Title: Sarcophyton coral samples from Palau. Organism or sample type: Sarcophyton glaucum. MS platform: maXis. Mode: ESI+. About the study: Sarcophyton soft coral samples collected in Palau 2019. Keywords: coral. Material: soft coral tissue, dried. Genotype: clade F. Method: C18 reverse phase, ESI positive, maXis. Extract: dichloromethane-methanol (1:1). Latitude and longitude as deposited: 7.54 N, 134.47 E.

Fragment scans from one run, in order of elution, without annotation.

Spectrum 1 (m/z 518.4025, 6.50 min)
strong (>30%): 104.0755 518.4025
medium (5-30%): 132.0740
weak (<5%): 105.0797 334.2997

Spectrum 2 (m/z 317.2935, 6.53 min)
strong (>30%): 75.0080 93.0360 105.0388 107.0551 119.0554 131.0590 133.0751 145.0757 147.0908 157.0767 159.0922 161.0717 171.0941 173.1098

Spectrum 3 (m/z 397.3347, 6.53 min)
strong (>30%): 115.0567
medium (5-30%): 70.0281 97.0438 116.0604 141.0397
weak (<5%): 379.3242

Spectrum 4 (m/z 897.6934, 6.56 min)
strong (>30%): 317.2939
medium (5-30%): 75.0073 93.0212 299.2814 318.2971 395.3080 471.3263
weak (<5%): 133.0210

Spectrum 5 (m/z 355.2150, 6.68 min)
strong (>30%): 310.3345 355.2153
medium (5-30%): 311.3383
weak (<5%): 93.0363 117.0419 145.0763 353.1976

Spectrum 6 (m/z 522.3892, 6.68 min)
strong (>30%): 104.0757 184.0519 522.3893
medium (5-30%): 86.0623 124.9714 166.0393 181.0046 185.0551 240.0833
weak (<5%): 105.0793

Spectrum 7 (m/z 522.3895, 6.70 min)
strong (>30%): 104.0756 124.9714 184.0519 522.3893
medium (5-30%): 86.0625 166.0397 181.0042 240.0831
weak (<5%): 105.0790 185.0563

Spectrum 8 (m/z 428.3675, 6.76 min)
strong (>30%): 84.9942 428.3682
medium (5-30%): 144.0757 267.2511 369.2328 369.2910
weak (<5%): 85.9981 370.2950

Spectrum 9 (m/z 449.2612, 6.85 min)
strong (>30%): 449.2631
medium (5-30%): 95.0513 107.0538 109.0705 123.0520 135.0889 145.0775 176.0961 199.1302 244.1624 363.1490 432.3197 447.2395 447.3047

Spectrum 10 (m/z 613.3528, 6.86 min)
strong (>30%): 119.0567 121.0719 133.0734 149.0706 157.0766 169.0779 173.1095 181.0794 195.0962 209.1127 211.1294 223.1304 235.1303 553.3281

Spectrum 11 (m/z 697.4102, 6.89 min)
strong (>30%): 339.1828 381.1957 697.4095
medium (5-30%): 321.1714 340.1878 382.1989 637.3866 638.3906 639.3996
weak (<5%): 341.1948 355.2141 383.2032 593.3946 640.4053

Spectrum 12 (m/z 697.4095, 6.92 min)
strong (>30%): 339.1828 381.1955 637.3859 697.4089
medium (5-30%): 321.1725 340.1874 382.1991 638.3906 639.3976
weak (<5%): 341.1961 355.2193 380.1885 593.3959 640.4080

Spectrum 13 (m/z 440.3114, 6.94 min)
strong (>30%): 440.3114
medium (5-30%): 152.0436 376.3105
weak (<5%): 84.9937 124.0084 166.0607 176.0820 194.0938 236.1460 360.3155 362.2951 377.3145 425.2878 426.2914

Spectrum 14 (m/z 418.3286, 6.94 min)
strong (>30%): 336.3160 354.3271
medium (5-30%): 108.0169 337.3190 355.3309

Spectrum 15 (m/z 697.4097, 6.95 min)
strong (>30%): 637.3860 697.4095
medium (5-30%): 321.1723 339.1823 340.1888 381.1960 440.3118 593.3959 638.3909 639.3983
weak (<5%): 341.1966 382.2001 441.3102 594.3999

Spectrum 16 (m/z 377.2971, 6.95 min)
strong (>30%): 179.1210
medium (5-30%): 109.0345 123.0517 180.1236 321.2310 377.2964

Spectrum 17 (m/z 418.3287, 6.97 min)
strong (>30%): 336.3161 354.3273
medium (5-30%): 108.0169 337.3195 355.3308

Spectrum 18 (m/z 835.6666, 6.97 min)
strong (>30%): 354.3271 418.3290 440.3112
medium (5-30%): 90.0033 108.0170 355.3307 400.3187 419.3340 420.3283 441.3146 442.3091
weak (<5%): 502.2861

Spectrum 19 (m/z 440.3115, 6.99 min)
strong (>30%): 440.3113
medium (5-30%): 152.0431 360.3135 376.3105
weak (<5%): 124.0077 125.0168 166.0605 194.0937 222.1278 236.1452 361.3184 362.2929 377.3121 425.2894

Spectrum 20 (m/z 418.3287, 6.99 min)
strong (>30%): 336.3162 354.3272
medium (5-30%): 108.0172 337.3188 355.3306

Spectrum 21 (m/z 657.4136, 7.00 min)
strong (>30%): 341.1985 657.4132
medium (5-30%): 339.1826 342.2023 655.3993
weak (<5%): 340.1865 639.4030

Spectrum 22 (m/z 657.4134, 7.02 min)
strong (>30%): 341.1992 657.4137
medium (5-30%): 339.1830 340.1888 342.2019 655.4036
weak (<5%): 639.4026 654.3552

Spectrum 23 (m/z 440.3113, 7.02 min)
strong (>30%): 440.3110
medium (5-30%): 152.0437 360.3116 376.3104 377.3114
weak (<5%): 153.0450 166.0597 184.0543 194.0962 236.1493 361.3242 362.2959 425.2873 437.1908

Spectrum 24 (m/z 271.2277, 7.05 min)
strong (>30%): 93.0375 95.0526 105.0387 107.0551 119.0561 121.0726 123.0891 131.0581 133.0734 135.0890 147.0910 149.1070 159.0926 161.1084

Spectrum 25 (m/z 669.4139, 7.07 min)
strong (>30%): 339.1832 669.4138
medium (5-30%): 340.1876 353.1988 354.2031
weak (<5%): 341.1965 354.1674 355.1807 355.2153 371.1738 625.4255 651.4030 652.4077 667.3988

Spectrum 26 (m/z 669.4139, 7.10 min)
strong (>30%): 353.1995 669.4136
medium (5-30%): 339.1841 340.1873 354.2037 355.1801
weak (<5%): 341.1976 355.2109 625.4236 651.4039 667.3978

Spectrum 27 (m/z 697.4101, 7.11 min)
strong (>30%): 339.1827 367.1848 381.1961 697.4077
medium (5-30%): 321.1753 340.1887 341.1965 368.1894 369.1920 382.1975 383.2099 637.3879 638.3955 639.4018

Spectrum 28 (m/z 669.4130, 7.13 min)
strong (>30%): 669.4133
medium (5-30%): 339.1825 353.1993 354.2017 355.1782
weak (<5%): 337.1664 340.1886 341.1982 352.1939 355.2120 356.2145 625.4228 651.4028 667.4005

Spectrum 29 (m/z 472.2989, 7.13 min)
strong (>30%): 412.2752 472.2984
medium (5-30%): 413.2809
weak (<5%): 315.2180 375.2385

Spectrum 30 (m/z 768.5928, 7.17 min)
strong (>30%): 184.0518
medium (5-30%): 185.0551 449.2625 765.4730 766.4761 768.5916

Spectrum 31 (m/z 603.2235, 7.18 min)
strong (>30%): 498.2013 499.2074 527.2050 603.2230
medium (5-30%): 483.2124 497.1936 500.2133 516.2129 520.2082 526.1970 528.2086 529.1924 543.2000 544.2070

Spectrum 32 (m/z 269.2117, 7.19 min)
strong (>30%): 105.0382 119.0567 133.0741 143.0586 145.0746 147.0910 157.0770 159.0934 171.0940 173.1085 185.1106 199.1281 213.1445 269.2108

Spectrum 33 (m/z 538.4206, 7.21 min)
strong (>30%): 104.0756 184.0519 538.4205
medium (5-30%): 86.0622 105.0793 124.9712

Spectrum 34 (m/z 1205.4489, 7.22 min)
strong (>30%): 603.2242 604.2258
medium (5-30%): 605.2365 606.2415

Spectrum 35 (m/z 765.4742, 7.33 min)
strong (>30%): 184.0518
medium (5-30%): 449.2618 765.4725
weak (<5%): 747.4619

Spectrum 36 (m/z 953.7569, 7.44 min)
strong (>30%): 345.3262 553.2538
medium (5-30%): 75.0079 93.0208 104.0759 184.0526 346.3289 371.1713 424.3179 425.3129 499.3533 554.2660 639.4023 641.4202

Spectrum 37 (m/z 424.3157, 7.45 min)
strong (>30%): 424.3155
medium (5-30%): 136.0463 360.3144
weak (<5%): 109.0197 150.0635 178.0984 206.1323 220.1480 248.1835 290.2329 346.2990 361.3172 409.2900 422.2987

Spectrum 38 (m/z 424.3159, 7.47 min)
strong (>30%): 424.3155
medium (5-30%): 136.0466 150.0635 360.3145
weak (<5%): 109.0184 137.0528 178.0980 206.1317 220.1492 248.1819 346.3006 361.3170 409.2900 422.3001

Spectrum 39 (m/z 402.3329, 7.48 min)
strong (>30%): 338.3311
medium (5-30%): 108.0171 339.3347

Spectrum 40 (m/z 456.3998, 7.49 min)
strong (>30%): 84.9941 456.3993
medium (5-30%): 144.0758 397.3250
weak (<5%): 85.9972 295.2864 398.3283

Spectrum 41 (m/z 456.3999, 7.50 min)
strong (>30%): 84.9940 456.3995
medium (5-30%): 144.0753 295.2876 397.3232
weak (<5%): 85.9975 398.3275

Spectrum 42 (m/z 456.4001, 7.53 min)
strong (>30%): 84.9942 456.4001
medium (5-30%): 85.9972 144.0759 397.3231
weak (<5%): 295.2858 398.3300

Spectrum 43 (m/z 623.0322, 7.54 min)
strong (>30%): 477.9848 540.0041 621.3931 623.0327
medium (5-30%): 331.9428 351.9517 393.9641 413.9702 415.9655 455.9832 475.9880 541.0065 558.0153 563.3491

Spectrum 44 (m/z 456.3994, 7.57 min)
strong (>30%): 84.9941 456.3979
medium (5-30%): 95.0549 144.0756 295.2867 397.3254
weak (<5%): 85.9965 140.0440 145.0745 209.0591 345.2065 377.2895 398.3264 453.2883

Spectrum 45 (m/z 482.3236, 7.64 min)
strong (>30%): 418.3225 482.3234
medium (5-30%): 360.3148 376.3094 419.3252
weak (<5%): 124.0085 139.9876 194.0588 306.1932 346.2997 361.3184 377.3159 422.2989 467.3001

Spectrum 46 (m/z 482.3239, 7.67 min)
strong (>30%): 418.3226 482.3232
medium (5-30%): 136.0482 194.0593 287.1160 341.1689 342.1730 360.3144 376.3119
weak (<5%): 105.0386 210.1679 314.1626 359.1840 361.3211

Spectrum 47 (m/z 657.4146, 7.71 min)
strong (>30%): 339.1830 657.4127
medium (5-30%): 340.1862 341.1985 516.5088 534.5230 639.4034 640.4070 654.5670 655.3980
weak (<5%): 278.2700 355.1769 357.1909 655.5695

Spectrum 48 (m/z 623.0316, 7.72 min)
strong (>30%): 540.0037 623.0327
medium (5-30%): 331.9438 339.1827 393.9648 413.9698 415.9662 455.9829 475.9898 477.9847 541.0093 558.0160
weak (<5%): 351.9507 621.3978

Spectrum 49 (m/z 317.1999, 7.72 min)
strong (>30%): 105.0388 107.0546 119.0554 121.0717 131.0576 133.0736 143.0591 145.0749 147.0907 157.0778 159.0935 161.1068 173.1109 183.0948

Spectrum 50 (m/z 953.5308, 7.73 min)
strong (>30%): 953.5309
medium (5-30%): 184.0527 390.0260 582.5520 641.4178 651.2982 950.6242 951.5710
weak (<5%): 371.1776 639.3988 642.4169 705.3488 706.3357 950.5492

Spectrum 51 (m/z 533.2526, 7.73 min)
strong (>30%): 515.2413 516.2442 533.2523
medium (5-30%): 339.1827 471.2482 487.2453 500.2166 501.2223 505.2599 517.2447

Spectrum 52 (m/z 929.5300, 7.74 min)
strong (>30%): 929.5290
medium (5-30%): 653.3157
weak (<5%): 184.0506 347.0915 566.5522 654.3198 655.3187 679.3355 680.3347 767.4745 768.4836 926.7128

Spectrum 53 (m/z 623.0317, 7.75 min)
strong (>30%): 477.9854 540.0037 623.0327
medium (5-30%): 289.9315 331.9431 351.9511 393.9625 413.9717 415.9673 455.9823 475.9884 541.0058 556.4254 558.0134

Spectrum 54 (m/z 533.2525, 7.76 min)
strong (>30%): 339.1840 515.2394 533.2516
medium (5-30%): 119.0572 340.1871 355.0583 473.2950 500.2193 505.2583 506.2483 516.2476 517.2516 531.3426 531.3926

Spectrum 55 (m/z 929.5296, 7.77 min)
strong (>30%): 929.5294
medium (5-30%): 653.3165
weak (<5%): 184.0525 307.2178 333.2316 491.2620 566.5530 654.3199 655.3251 679.3323 680.3348 767.4752 768.4819

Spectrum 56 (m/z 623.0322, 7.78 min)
strong (>30%): 540.0040 623.0324
medium (5-30%): 289.9316 331.9421 393.9603 413.9703 415.9637 455.9807 457.9808 475.9887 477.9850 541.0043 558.0156
weak (<5%): 478.9827

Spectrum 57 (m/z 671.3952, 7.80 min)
strong (>30%): 325.1299 339.1828 669.4111 671.3972
medium (5-30%): 311.1489 326.1340 339.1481 340.1875 341.2018 353.1987 354.2037 355.1792 356.1842 546.5206

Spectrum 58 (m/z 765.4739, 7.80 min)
strong (>30%): 184.0518
medium (5-30%): 449.2621 765.4741

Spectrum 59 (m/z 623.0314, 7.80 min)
strong (>30%): 477.9849 540.0052 623.0318
medium (5-30%): 331.9436 351.9501 393.9627 413.9694 415.9671 455.9818 457.9790 475.9902 541.0053 558.0157 621.3891

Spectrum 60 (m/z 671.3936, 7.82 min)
strong (>30%): 339.1834 671.3934
medium (5-30%): 340.1867 353.1989 355.1779 356.1847 669.4123
weak (<5%): 325.1316 341.1961 354.2025 357.1931 528.5096 546.5235 668.4050

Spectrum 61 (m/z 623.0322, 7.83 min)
strong (>30%): 477.9863 540.0038 623.0318
medium (5-30%): 331.9436 339.1836 351.9510 393.9643 413.9706 415.9646 455.9814 475.9904 541.0076 558.0148 621.3931

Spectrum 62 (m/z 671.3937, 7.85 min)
strong (>30%): 339.1822 671.3926
medium (5-30%): 340.1863 353.1996 355.1786 356.1830 669.4133
weak (<5%): 341.1960 354.2054 528.5122 546.5228 627.4025

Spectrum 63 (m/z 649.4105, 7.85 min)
strong (>30%): 203.0872 333.1949 373.2279 522.5222 523.5243
medium (5-30%): 163.0510 165.0680 177.0684 204.0921 283.1570 301.1688 334.1972 374.2314 503.4988

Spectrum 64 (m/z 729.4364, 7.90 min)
strong (>30%): 399.2075 729.4370
medium (5-30%): 184.0517 353.2002 354.2040 400.2110 726.5888
weak (<5%): 321.3052 339.1828 401.2148 727.5903

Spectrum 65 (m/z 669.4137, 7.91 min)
strong (>30%): 353.1995 669.4141
medium (5-30%): 262.2368 325.1302 339.1825 341.1998 354.2050 355.2139 528.5110 546.5254
weak (<5%): 340.1875 355.1834 529.5175 667.3909

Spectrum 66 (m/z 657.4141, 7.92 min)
strong (>30%): 321.1716 339.1813 341.1986 654.5685 655.4017 657.4121
medium (5-30%): 278.2727 340.1861 342.2045 355.1795 516.5082 534.5243 535.5304 655.5692

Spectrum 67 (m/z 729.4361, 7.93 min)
strong (>30%): 353.2000 399.2076 729.4366
medium (5-30%): 184.0523 354.2039 400.2106
weak (<5%): 339.1857 401.2129 726.5865 727.5928

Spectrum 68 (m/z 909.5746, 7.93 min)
strong (>30%): 909.5745
medium (5-30%): 459.3029 501.2427 849.5520 906.5316 907.5420
weak (<5%): 104.0754 441.2178 460.3078 473.2459 502.2437 850.5588 851.5586 905.5333

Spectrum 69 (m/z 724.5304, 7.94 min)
strong (>30%): 361.2648 399.2058
medium (5-30%): 104.0761 119.0558 129.0268 135.0889 184.0513 203.1604 266.2686 279.2544 353.2009 362.2660 364.2521 583.5084

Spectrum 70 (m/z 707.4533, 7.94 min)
strong (>30%): 184.0519 353.2016 379.1817 381.1971 569.3990 615.4027 651.4005 704.4351 704.5714 705.4303 707.4445
medium (5-30%): 354.2029 371.1744 652.4190

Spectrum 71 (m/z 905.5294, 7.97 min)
strong (>30%): 905.5309
medium (5-30%): 653.3141
weak (<5%): 184.0531 313.2636 323.2095 561.4492 562.4548 587.5475 654.3131 655.3331 657.3464 743.4702 902.6598 903.5699

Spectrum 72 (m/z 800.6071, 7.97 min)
strong (>30%): 184.0519 800.6080
medium (5-30%): 104.0758 132.0748 185.0553 797.6346
weak (<5%): 798.6256

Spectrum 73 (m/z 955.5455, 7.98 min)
strong (>30%): 955.5445
medium (5-30%): 679.3305
weak (<5%): 333.2323 517.2759 653.3160 654.3228 680.3349 681.3381 705.3494 793.4917 794.4918

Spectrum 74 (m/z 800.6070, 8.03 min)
strong (>30%): 184.0517 800.6074
medium (5-30%): 104.0756 132.0741 185.0553 797.6258

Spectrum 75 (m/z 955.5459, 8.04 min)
strong (>30%): 955.5458
medium (5-30%): 653.3161
weak (<5%): 184.0538 307.2126 331.2179 339.1825 623.4092 654.3181 655.3271 679.3304 680.3352 705.3469 706.3474 793.4908

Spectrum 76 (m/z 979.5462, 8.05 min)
strong (>30%): 979.5453
medium (5-30%): 677.3174
weak (<5%): 184.0523 405.1333 678.3214 679.3212 705.3482 706.3521 817.4952 818.4919

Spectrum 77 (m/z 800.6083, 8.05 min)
strong (>30%): 184.0517 800.6078
medium (5-30%): 104.0759 132.0748 185.0557 797.6243 798.6342

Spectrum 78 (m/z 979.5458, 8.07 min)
strong (>30%): 979.5441
medium (5-30%): 677.3179 705.3455
weak (<5%): 347.0859 405.1301 623.4087 625.4162 678.3238 679.3218 706.3477 707.3502 817.4904 818.4990 976.6434

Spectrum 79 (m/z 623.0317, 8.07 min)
strong (>30%): 339.1827 477.9833 540.0038 623.0323
medium (5-30%): 331.9427 338.1743 340.1863 393.9638 413.9715 415.9667 455.9811 475.9894 541.0070 558.0143

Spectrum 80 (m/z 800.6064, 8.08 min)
strong (>30%): 184.0520 800.6080
medium (5-30%): 104.0759 132.0742 185.0549
weak (<5%): 798.6363

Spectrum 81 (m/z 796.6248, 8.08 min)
strong (>30%): 184.0520
medium (5-30%): 185.0559 796.6230
weak (<5%): 104.0758

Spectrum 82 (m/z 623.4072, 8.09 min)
strong (>30%): 339.1832 540.0043 623.4067
medium (5-30%): 307.1921 331.9444 340.1865 393.9642 413.9703 415.9669 455.9812 475.9912 477.9852 541.0070 558.0163

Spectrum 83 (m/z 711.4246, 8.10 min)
strong (>30%): 353.2001 651.4030 711.4265
medium (5-30%): 184.0520 321.1728 354.2027 381.1960 382.1991 652.4075 653.4133 708.5151
weak (<5%): 355.2101 356.1850 709.4297

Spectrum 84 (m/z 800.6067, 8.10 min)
strong (>30%): 184.0519 800.6078
medium (5-30%): 104.0750 132.0742 185.0553 797.6265

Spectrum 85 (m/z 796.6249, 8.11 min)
strong (>30%): 184.0518
medium (5-30%): 185.0548 796.6227
weak (<5%): 104.0760

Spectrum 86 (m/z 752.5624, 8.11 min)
strong (>30%): 184.0518 361.2650
medium (5-30%): 104.0756 203.1609 294.3047 307.2857 362.2688 392.2859 467.2726 468.2784 611.5455 694.4910 695.4935 749.5018

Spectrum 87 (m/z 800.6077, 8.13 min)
strong (>30%): 184.0522 800.6077
medium (5-30%): 104.0761 132.0748 185.0553 797.6319

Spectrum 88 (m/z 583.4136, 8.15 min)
strong (>30%): 119.0563 121.0726 143.0584 145.0751 157.0768 159.0924 171.0940 173.1096 183.0952 197.1115 209.1124 223.1310 261.1482 275.1639

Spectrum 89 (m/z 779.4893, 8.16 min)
strong (>30%): 184.0522 449.2614 779.4894
medium (5-30%): 104.0751 185.0529 196.0525 353.1996 450.2644 775.5920 776.6001
weak (<5%): 354.2019 451.2693 677.3887 777.6179

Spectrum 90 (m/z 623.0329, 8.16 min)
strong (>30%): 477.9837 540.0048 623.0320
medium (5-30%): 331.9412 339.1811 340.1888 351.9488 393.9626 413.9703 415.9643 455.9829 475.9893 541.0066 558.0156

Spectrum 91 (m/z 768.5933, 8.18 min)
strong (>30%): 184.0518 765.4583
medium (5-30%): 185.0549 489.2416 766.4608 768.5930
weak (<5%): 517.2744
